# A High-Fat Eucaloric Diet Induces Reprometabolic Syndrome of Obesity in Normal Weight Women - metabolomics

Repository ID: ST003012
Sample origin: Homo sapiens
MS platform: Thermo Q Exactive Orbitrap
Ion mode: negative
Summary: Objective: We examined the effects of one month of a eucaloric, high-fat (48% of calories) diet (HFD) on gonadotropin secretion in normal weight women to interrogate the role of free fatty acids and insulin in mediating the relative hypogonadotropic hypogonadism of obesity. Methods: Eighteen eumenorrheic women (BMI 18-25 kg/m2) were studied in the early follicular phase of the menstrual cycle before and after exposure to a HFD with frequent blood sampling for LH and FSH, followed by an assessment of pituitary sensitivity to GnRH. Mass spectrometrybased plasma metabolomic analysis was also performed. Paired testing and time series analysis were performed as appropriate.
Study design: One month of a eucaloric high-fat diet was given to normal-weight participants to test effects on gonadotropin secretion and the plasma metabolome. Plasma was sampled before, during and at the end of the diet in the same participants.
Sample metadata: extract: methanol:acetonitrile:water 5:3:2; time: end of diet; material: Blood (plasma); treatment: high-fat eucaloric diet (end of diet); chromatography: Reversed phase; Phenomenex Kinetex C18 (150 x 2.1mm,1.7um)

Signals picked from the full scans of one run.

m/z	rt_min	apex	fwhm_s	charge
172.965	4.43	1.5e4	15	-
161.012	4.43	1.4e4	29	-
156.990	4.43	1.4e4	3	-
129.018	4.43	1.0e4	3	-
272.861	4.44	2.5e4	25	-
145.086	4.44	1.5e4	9	-
277.995	4.44	1.5e4	7	-
198.901	4.44	1.2e4	7	-
117.932	4.48	1.3e4	2	-
270.943	4.48	1.1e4	5	-
124.003	4.49	1.7e4	32	-
370.869	4.49	1.2e4	4	-
255.866	4.49	1.1e4	11	-
116.935	4.49	1.0e4	4	-
125.928	4.49	9.9e3	2	-
311.902	4.49	9.8e3	3	-
210.052	4.51	1.1e4	6	-
100.022	4.51	1.0e4	3	-
151.025	4.51	1.1e4	8	-
173.081	4.54	1.3e4	16	-
198.901	4.54	1.3e4	6	-
233.978	4.54	9.9e3	5	-
129.018	4.54	9.6e3	6	-
348.998	4.55	1.3e4	11	-
219.963	4.55	1.2e4	5	-
311.902	4.55	1.1e4	9	-
117.931	4.55	9.6e3	6	-
83.026	4.55	2.2e4	8	-
270.860	4.55	1.7e4	23	-
266.862	4.55	1.7e4	17	-
156.990	4.55	1.6e4	20	-
142.013	4.55	1.4e4	10	-
146.045	4.55	1.4e4	26	-
190.062	4.55	1.3e4	13	-
137.071	4.55	1.2e4	2	-
155.070	4.55	1.2e4	11	-
93.044	4.55	1.1e4	10	-
183.077	4.55	1.0e4	4	-
122.035	4.56	3.2e5	2	-
100.022	4.56	1.4e4	5	-
198.954	4.56	1.3e4	30	-
172.949	4.56	1.3e4	6	-
129.066	4.56	1.3e4	5	-
150.946	4.56	1.2e4	18	-
207.105	4.56	1.2e4	15	-
192.041	4.56	1.1e4	13	-
247.886	4.56	1.0e4	3	-
155.009	4.56	1.0e4	4	-
128.009	4.56	9.9e3	12	-
252.865	4.56	9.4e3	3	-
289.897	4.56	9.4e3	3	-
269.861	4.57	1.5e4	27	-
92.973	4.57	1.4e4	15	-
210.900	4.57	1.1e4	6	-
215.042	4.57	1.1e4	6	-
336.796	4.58	1.0e4	3	-
99.990	4.59	1.7e4	2	-
176.057	4.59	1.2e4	7	-
122.035	4.60	2.9e5	17	-
203.990	4.60	1.2e4	4	-
145.086	4.60	1.2e4	6	-
258.868	4.60	1.1e4	4	-
202.073	4.60	1.0e4	6	-
116.893	4.60	8.3e3	2	-
141.988	4.61	1.3e4	10	-
183.052	4.61	1.3e4	19	-
256.919	4.62	1.3e4	19	-
199.170	4.62	9.8e3	9	-
137.966	4.62	9.7e3	3	-
339.796	4.62	9.3e3	4	-
112.022	4.64	1.6e4	19	-
147.040	4.64	1.5e4	16	-
172.949	4.64	1.3e4	5	-
129.018	4.64	1.1e4	6	-
200.067	4.64	9.2e3	8	-
115.998	4.64	9.1e3	11	-
172.965	4.65	1.3e4	7	-
184.036	4.65	1.0e4	7	-
183.077	4.66	1.0e4	6	-
258.923	4.66	9.6e3	9	-
88.039	4.66	9.5e3	9	-
116.924	4.67	3.9e4	18	-
196.910	4.67	1.2e4	9	-
164.964	4.67	9.9e3	4	-
136.039	4.67	9.4e3	5	-
183.040	4.67	1.5e4	12	-
99.990	4.67	1.1e4	4	-
176.075	4.67	9.7e3	3	-
124.998	4.67	9.1e3	3	-
81.008	4.67	9.0e3	2	-
350.861	4.69	9.2e3	4	-
159.030	4.70	1.0e4	4	-
210.900	4.70	8.8e3	4	-
131.016	4.70	8.8e3	4	-
112.026	4.71	9.9e3	9	-
135.044	4.71	9.0e3	5	-
172.964	4.72	1.4e4	8	-
266.862	4.72	1.1e4	4	-
190.928	4.72	1.0e4	6	-
105.029	4.72	1.0e4	5	-
247.886	4.72	9.8e3	3	-
155.008	4.72	8.4e3	7	-
122.032	4.72	9.4e3	11	-
151.025	4.74	1.0e4	11	-
175.953	4.76	8.8e3	11	-
160.024	4.78	1.6e4	30	-
124.998	4.78	1.4e4	7	-
115.002	4.78	1.3e4	4	-
137.966	4.78	1.0e4	3	-
189.041	4.78	1.0e4	5	-
156.029	4.78	9.4e3	15	-
126.066	4.78	8.7e3	6	-
292.011	4.78	8.5e3	4	-
155.056	4.78	1.1e4	9	-
159.030	4.78	8.4e3	6	-
208.939	4.80	9.8e3	10	-
171.019	4.80	9.3e3	4	-
80.000	4.80	1.2e4	4	-
185.154	4.80	1.1e4	12	-
131.016	4.80	8.4e3	3	-
183.052	4.83	1.2e4	10	-
178.902	4.84	1.2e4	11	-
142.013	4.84	1.1e4	10	-
192.041	4.84	1.1e4	13	-
85.011	4.84	1.1e4	3	-
218.950	4.85	9.6e3	9	-
166.957	4.85	9.4e3	8	-
89.034	4.86	8.5e3	3	-
350.861	4.86	1.5e4	11	-
193.926	4.86	1.2e4	17	-
190.928	4.86	1.2e4	4	-
155.009	4.86	1.2e4	6	-
142.995	4.86	1.1e4	10	-
176.970	4.86	1.1e4	8	-
348.999	4.86	1.1e4	6	-
210.052	4.86	1.1e4	4	-
183.077	4.86	1.1e4	3	-
155.008	4.86	1.0e4	13	-
196.936	4.86	1.0e4	7	-
160.061	4.86	1.0e4	6	-
270.943	4.86	9.8e3	13	-
172.965	4.87	1.4e4	10	-
190.954	4.87	1.2e4	9	-
174.040	4.87	1.2e4	9	-
125.023	4.87	8.7e3	5	-
184.036	4.88	1.4e4	15	-
262.853	4.88	1.0e4	9	-
176.075	4.88	9.2e3	4	-
171.019	4.89	8.4e3	4	-
117.003	4.90	8.6e3	4	-
138.018	4.91	1.2e4	2	-
172.949	4.91	1.2e4	4	-
132.899	4.91	1.1e4	7	-
169.086	4.91	9.5e3	3	-
198.901	4.91	8.9e3	4	-
126.066	4.91	8.8e3	2	-
137.966	4.96	9.6e3	5	-
115.998	4.97	8.2e3	3	-
